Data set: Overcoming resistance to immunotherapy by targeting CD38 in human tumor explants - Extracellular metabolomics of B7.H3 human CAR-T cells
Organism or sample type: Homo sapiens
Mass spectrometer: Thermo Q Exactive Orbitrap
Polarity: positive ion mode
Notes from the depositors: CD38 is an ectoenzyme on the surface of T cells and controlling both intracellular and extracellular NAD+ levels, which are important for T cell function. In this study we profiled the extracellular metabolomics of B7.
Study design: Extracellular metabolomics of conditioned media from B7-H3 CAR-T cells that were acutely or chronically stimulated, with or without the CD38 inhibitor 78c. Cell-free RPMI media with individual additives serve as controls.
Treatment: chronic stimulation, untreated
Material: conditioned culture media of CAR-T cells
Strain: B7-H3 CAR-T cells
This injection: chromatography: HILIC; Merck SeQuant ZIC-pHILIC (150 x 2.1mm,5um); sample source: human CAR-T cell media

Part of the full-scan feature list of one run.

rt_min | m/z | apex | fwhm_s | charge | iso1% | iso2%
6.33 | 157.097 | 4.2e5 | 34 | - | - | -
6.35 | 87.026 | 2.1e6 | 21 | - | - | -
6.35 | 249.061 | 1.4e6 | 18 | - | - | -
6.35 | 134.031 | 7.8e5 | 10 | - | - | -
6.35 | 207.104 | 7.2e5 | 10 | - | - | -
6.35 | 154.050 | 7.0e5 | 30 | - | - | -
6.35 | 115.054 | 6.8e5 | 20 | - | - | -
6.35 | 119.069 | 4.9e5 | 16 | - | - | -
6.35 | 105.001 | 4.6e5 | 25 | - | - | -
6.35 | 155.075 | 4.6e5 | 13 | - | - | -
6.35 | 237.196 | 4.5e5 | 25 | - | - | -
6.37 | 155.069 | 2.2e6 | 21 | - | - | -
6.37 | 142.098 | 2.2e6 | 21 | - | - | -
6.37 | 140.044 | 7.5e5 | 16 | - | - | -
6.37 | 100.051 | 7.0e5 | 13 | - | - | -
6.37 | 85.028 | 6.4e5 | 20 | - | - | -
6.37 | 196.097 | 5.3e5 | 17 | - | - | -
6.37 | 218.121 | 5.0e5 | 25 | - | - | -
6.37 | 388.190 | 4.8e5 | 20 | - | - | -
6.39 | 107.066 | 4.7e5 | 20 | - | - | -
6.39 | 177.102 | 4.4e5 | 17 | - | - | -
6.39 | 185.065 | 4.2e5 | 15 | - | - | -
6.41 | 109.063 | 2.3e6 | 21 | - | - | -
6.41 | 184.108 | 1.1e6 | 24 | - | - | -
6.41 | 105.037 | 9.9e5 | 21 | - | - | -
6.41 | 133.027 | 7.9e5 | 17 | - | - | -
6.41 | 115.021 | 5.8e5 | 20 | - | - | -
6.41 | 150.079 | 4.5e5 | 10 | - | - | -
6.41 | 156.077 | 4.1e5 | 29 | - | - | -
6.41 | 75.026 | 3.5e5 | 8 | - | - | -
6.43 | 158.068 | 2.2e6 | 18 | - | - | -
6.43 | 138.055 | 2.1e6 | 20 | 1 | 8 | -
6.43 | 221.092 | 1.5e6 | 36 | - | - | -
6.43 | 151.055 | 1.5e6 | 21 | - | - | -
6.43 | 213.087 | 1.4e6 | 29 | - | - | -
6.43 | 151.123 | 1.1e6 | 20 | - | - | -
6.43 | 214.091 | 1.1e6 | 58 | - | - | -
6.43 | 134.031 | 9.5e5 | 8 | - | - | -
6.43 | 205.089 | 8.0e5 | 22 | - | - | -
6.43 | 187.072 | 6.6e5 | 43 | - | - | -
6.43 | 205.082 | 6.1e5 | 18 | - | - | -
6.43 | 150.039 | 3.5e5 | 23 | - | - | -
6.47 | 150.071 | 4.2e5 | 22 | - | - | -
6.47 | 74.060 | 3.8e5 | 40 | - | - | -
6.49 | 253.079 | 1.1e6 | 18 | - | - | -
6.49 | 232.101 | 7.5e5 | 32 | - | - | -
6.49 | 270.135 | 7.1e5 | 11 | - | - | -
6.49 | 133.037 | 6.2e5 | 7 | - | - | -
6.49 | 213.123 | 6.0e5 | 18 | - | - | -
6.49 | 149.071 | 4.2e5 | 51 | - | - | -
6.49 | 293.172 | 3.5e5 | 17 | - | - | -
6.49 | 72.044 | 3.5e5 | 30 | - | - | -
6.51 | 175.054 | 3.2e6 | 40 | - | - | -
6.51 | 167.082 | 2.7e6 | 30 | 1 | 10 | -
6.51 | 114.066 | 1.8e6 | 46 | - | - | -
6.51 | 238.109 | 1.5e6 | 14 | - | - | -
6.51 | 186.076 | 9.1e5 | 27 | - | - | -
6.51 | 132.012 | 7.2e5 | 39 | - | - | -
6.51 | 241.082 | 5.4e5 | 34 | - | - | -
6.51 | 203.139 | 4.8e5 | 20 | - | - | -
6.51 | 199.064 | 4.6e5 | 14 | - | - | -
6.51 | 237.113 | 4.3e5 | 13 | - | - | -
6.51 | 217.118 | 4.1e5 | 14 | - | - | -
6.51 | 168.150 | 3.9e5 | 24 | - | - | -
6.51 | 301.120 | 3.9e5 | 23 | - | - | -
6.51 | 138.076 | 3.8e5 | 10 | - | - | -
6.51 | 334.093 | 3.8e5 | 18 | - | - | -
6.51 | 130.061 | 3.5e5 | 14 | - | - | -
6.53 | 90.091 | 2.2e6 | 10 | - | - | -
6.53 | 273.108 | 1.1e6 | 18 | 1 | 13 | -
6.53 | 253.109 | 8.2e5 | 13 | 1 | 22 | -
6.53 | 172.108 | 5.0e5 | 45 | - | - | -
6.53 | 202.180 | 4.3e5 | 97 | - | - | -
6.53 | 373.113 | 3.2e5 | 10 | - | - | -
6.54 | 275.091 | 8.2e5 | 10 | - | - | -
6.54 | 230.102 | 6.4e5 | 18 | - | - | -
6.54 | 113.048 | 5.4e5 | 14 | - | - | -
6.54 | 374.109 | 5.3e5 | 11 | - | - | -
6.54 | 348.067 | 4.6e5 | 15 | - | - | -
6.56 | 282.049 | 5.8e5 | 14 | - | - | -
6.56 | 263.124 | 4.4e5 | 17 | - | - | -
6.56 | 374.136 | 3.9e5 | 13 | - | - | -
6.56 | 333.146 | 3.2e5 | 16 | - | - | -
6.56 | 229.099 | 3.2e5 | 22 | - | - | -
6.58 | 130.050 | 2.8e6 | 14 | - | - | -
6.58 | 204.087 | 1.8e6 | 27 | - | - | -
6.58 | 232.082 | 1.4e6 | 21 | - | - | -
6.58 | 73.076 | 1.1e6 | 9 | - | - | -
6.58 | 221.113 | 1.0e6 | 17 | - | - | -
6.58 | 178.123 | 9.8e5 | 20 | - | - | -
6.58 | 170.081 | 9.4e5 | 10 | - | - | -
6.58 | 222.097 | 9.2e5 | 28 | - | - | -
6.58 | 180.087 | 7.4e5 | 17 | - | - | -
6.58 | 97.076 | 4.3e5 | 10 | - | - | -
6.58 | 113.071 | 4.1e5 | 22 | - | - | -
6.58 | 140.082 | 3.3e5 | 14 | - | - | -
6.60 | 90.055 | 2.7e6 | 29 | - | - | -
6.60 | 203.082 | 7.9e5 | 43 | - | - | -
6.60 | 214.071 | 4.0e5 | 28 | - | - | -
6.60 | 112.055 | 3.5e5 | 13 | - | - | -
